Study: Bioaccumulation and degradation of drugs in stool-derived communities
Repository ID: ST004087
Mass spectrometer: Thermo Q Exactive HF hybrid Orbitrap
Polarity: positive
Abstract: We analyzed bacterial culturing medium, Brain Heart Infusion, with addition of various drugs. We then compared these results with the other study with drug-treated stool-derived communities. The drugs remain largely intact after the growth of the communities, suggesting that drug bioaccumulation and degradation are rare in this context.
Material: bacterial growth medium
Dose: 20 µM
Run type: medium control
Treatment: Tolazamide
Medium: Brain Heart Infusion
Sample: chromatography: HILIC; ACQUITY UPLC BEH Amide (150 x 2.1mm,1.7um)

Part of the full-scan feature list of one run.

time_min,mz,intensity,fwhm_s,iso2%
2.56,143.1181,4.0e5,4,-
2.56,197.0534,3.9e5,3,-
2.56,387.1615,3.6e5,3,-
2.56,252.0958,3.2e5,4,-
2.57,69.0340,3.2e6,4,-
2.57,184.0945,2.9e6,3,-
2.57,325.0385,2.1e6,2,-
2.57,227.1027,1.9e6,3,-
2.57,199.1078,1.6e6,4,-
2.57,358.1609,1.3e6,3,-
2.57,117.0680,1.2e6,3,-
2.57,271.0401,9.2e5,3,-
2.57,272.1605,9.0e5,4,-
2.57,514.2876,8.2e5,4,-
2.57,593.2542,7.8e5,4,-
2.57,245.1498,7.6e5,4,-
2.57,153.0659,7.4e5,4,-
2.57,372.1767,7.2e5,4,-
2.57,289.0772,6.5e5,2,-
2.57,477.2374,5.3e5,2,-
2.57,382.1954,5.2e5,4,-
2.57,358.1972,4.8e5,4,-
2.57,418.1453,4.4e5,2,-
2.57,536.2695,4.3e5,2,-
2.57,375.1870,4.1e5,4,-
2.57,348.1594,3.7e5,4,-
2.57,290.1090,3.6e5,3,-
2.57,429.1982,3.4e5,3,-
2.58,286.1762,4.2e6,4,-
2.58,604.2977,4.1e6,3,-
2.58,354.0773,3.2e6,2,-
2.58,205.0684,2.4e6,2,-
2.58,303.0564,1.9e6,2,-
2.58,101.0601,1.8e6,3,-
2.58,167.0816,1.8e6,3,-
2.58,100.0760,1.7e6,4,-
2.58,371.2290,1.7e6,3,-
2.58,360.2130,1.1e6,3,-
2.58,571.2728,1.1e6,2,-
2.58,445.1932,9.8e5,4,-
2.58,138.0526,9.5e5,2,-
2.58,501.2191,8.1e5,4,-
2.58,231.0976,7.2e5,2,-
2.58,126.0220,7.1e5,2,-
2.58,68.0500,6.8e5,3,-
2.58,326.1822,6.2e5,4,-
2.58,518.2460,6.0e5,3,-
2.58,553.3345,6.0e5,5,-
2.58,244.0794,5.7e5,2,-
2.58,572.2926,4.6e5,2,-
2.58,71.0690,4.5e5,3,-
2.58,328.1502,4.2e5,2,-
2.58,324.0592,3.8e5,2,-
2.58,344.1456,3.6e5,2,-
2.58,229.1184,2.2e6,3,-
2.58,274.0911,2.1e6,2,-
2.58,316.1367,1.8e6,4,-
2.58,327.1164,1.1e6,2,-
2.58,277.0897,1.1e6,2,-
2.58,628.3303,6.8e5,3,-
2.58,405.2123,5.4e5,2,-
2.58,326.1691,5.1e5,6,-
2.58,244.0928,4.2e5,3,-
2.59,373.2811,4.0e6,2,-
2.59,225.0983,3.4e6,2,-
2.59,312.1531,2.6e6,2,-
2.59,325.1485,2.6e6,2,-
2.59,282.1425,2.2e6,6,-
2.59,354.1644,1.4e6,2,-
2.59,330.1298,1.3e6,2,-
2.59,557.8186,1.1e6,2,-
2.59,365.1799,1.0e6,4,-
2.59,359.2290,9.7e5,3,-
2.59,275.1005,9.4e5,2,-
2.59,368.1800,8.5e5,2,-
2.59,379.1954,8.4e5,2,-
2.59,510.2325,7.7e5,2,-
2.59,402.2349,7.0e5,6,-
2.59,381.2116,7.0e5,2,-
2.59,198.0975,6.9e5,3,-
2.59,339.1649,6.8e5,5,-
2.59,281.1134,5.9e5,2,-
2.59,324.1552,5.9e5,4,-
2.59,395.1905,5.7e5,2,-
2.59,111.5895,5.5e5,4,-
2.59,235.1190,5.1e5,13,-
2.59,380.1818,4.5e5,2,-
2.59,273.0882,4.0e5,2,-
2.59,351.1652,3.3e5,4,-
2.59,208.1809,3.3e5,2,-
2.60,585.3245,4.4e6,3,-
2.60,144.1020,4.3e6,2,-
2.60,252.1092,3.7e6,4,-
2.60,253.1185,3.3e6,2,-
2.60,356.1453,3.3e6,2,-
2.60,706.3747,3.2e6,2,-
2.60,346.1975,2.6e6,2,-
2.60,690.3435,2.6e6,2,-
2.60,728.3053,2.3e6,2,-
2.60,281.0744,2.0e6,2,-
2.60,295.1290,1.9e6,2,-
2.60,436.2166,1.7e6,6,-
2.60,329.1820,1.6e6,6,-
2.60,607.3063,1.5e6,2,-
2.60,148.0968,1.4e6,4,-
2.60,310.1762,1.2e6,3,-
2.60,342.1638,1.1e6,2,-
2.60,472.2053,1.1e6,2,-
2.60,378.1272,9.6e5,2,-
2.60,276.1444,9.3e5,4,-
2.60,479.2975,8.0e5,2,-
2.60,421.2558,7.4e5,2,-
2.60,174.0874,7.3e5,4,-
2.60,470.3338,7.0e5,2,-
2.60,463.2172,6.4e5,2,-
2.60,561.2855,6.0e5,2,-
2.60,329.2186,5.7e5,2,-
2.60,236.9983,5.7e5,2,-
2.60,218.1137,5.4e5,2,-
2.60,353.1801,5.3e5,2,-
2.60,375.2241,5.1e5,4,-
2.60,462.2340,4.6e5,3,-
2.60,367.1956,4.5e5,3,-
2.60,160.0969,3.9e5,5,-
2.60,224.0918,3.6e5,4,-
2.60,320.1817,4.5e6,4,-
2.60,488.2510,3.5e6,3,-
2.60,283.1270,3.4e6,4,-
2.60,207.0799,3.0e6,2,-
2.60,134.0813,2.8e6,2,-
2.60,251.1061,2.0e6,2,-
2.60,664.3279,1.9e6,2,-
2.60,345.2133,1.6e6,2,-
2.60,102.0553,1.3e6,2,-
2.60,471.1889,1.2e6,2,-
2.60,330.1661,1.2e6,2,-
2.60,337.1607,1.1e6,2,-
2.60,776.3460,9.9e5,2,-
2.60,291.1551,9.7e5,4,-
2.60,542.2462,7.6e5,2,-
2.60,430.2666,7.6e5,2,-
2.60,395.2030,7.1e5,2,-
2.60,365.1924,5.9e5,2,-
2.60,88.0761,5.4e5,4,-
2.60,401.2395,4.8e5,2,-
2.60,739.4348,4.3e5,2,-
2.60,774.9032,4.2e5,4,-
2.60,557.3302,4.0e5,3,-
2.60,798.3287,3.9e5,2,-
2.60,227.1391,3.9e5,2,-
2.60,532.2433,3.8e5,2,-
2.60,286.1399,3.6e5,3,-
2.60,180.0866,3.4e5,4,-
2.60,100.1124,3.3e5,7,-
2.60,413.2028,3.2e5,3,-
2.61,294.1449,4.6e6,2,-
2.61,129.1024,3.3e6,2,-
2.61,454.2662,2.6e6,2,-
2.61,197.0895,2.3e6,2,-
2.61,391.1975,1.4e6,2,-
2.61,148.0427,1.2e6,2,-
2.61,157.0973,8.7e5,2,-
2.61,368.2295,8.2e5,4,-
2.61,334.1974,7.7e5,6,-
2.61,405.1799,6.0e5,2,-
2.61,429.2346,5.7e5,2,-
2.61,293.1134,5.6e5,2,-
2.61,240.1343,5.2e5,3,-
2.61,322.1430,5.1e5,2,-
2.61,527.3191,4.8e5,2,-
2.61,470.2613,3.9e5,3,-
2.61,287.1602,3.5e5,2,-
2.62,127.0504,3.1e6,2,-
2.62,387.2715,2.4e6,2,-
2.62,578.2492,2.2e6,2,-
2.62,304.1867,2.2e6,2,-
2.62,302.1711,1.8e6,3,-
2.62,190.1074,1.6e6,3,-
2.62,349.2082,9.0e5,2,-
2.62,594.3246,8.9e5,2,-
2.62,447.2443,8.3e5,2,-
2.62,776.4260,7.3e5,2,-
2.62,471.2201,6.5e5,2,-
2.62,471.2565,5.6e5,3,-
2.62,210.0762,5.6e5,2,-
2.62,298.1377,5.6e5,4,-
2.62,417.2345,5.5e5,4,-
2.62,568.2726,4.6e5,2,-
2.62,188.1050,4.5e5,2,-
2.62,284.1607,4.4e5,3,-
2.62,399.2236,3.9e5,2,-
2.62,419.2439,3.8e5,3,-
2.62,245.0769,4.4e6,2,-
2.62,169.0972,4.2e6,2,-
2.62,351.1763,2.6e6,4,-
2.62,401.2872,2.6e6,5,-
2.62,385.2196,2.4e6,2,-
2.62,258.1449,2.3e6,2,-
2.62,407.2289,1.8e6,3,-
2.62,506.2986,1.6e6,3,-
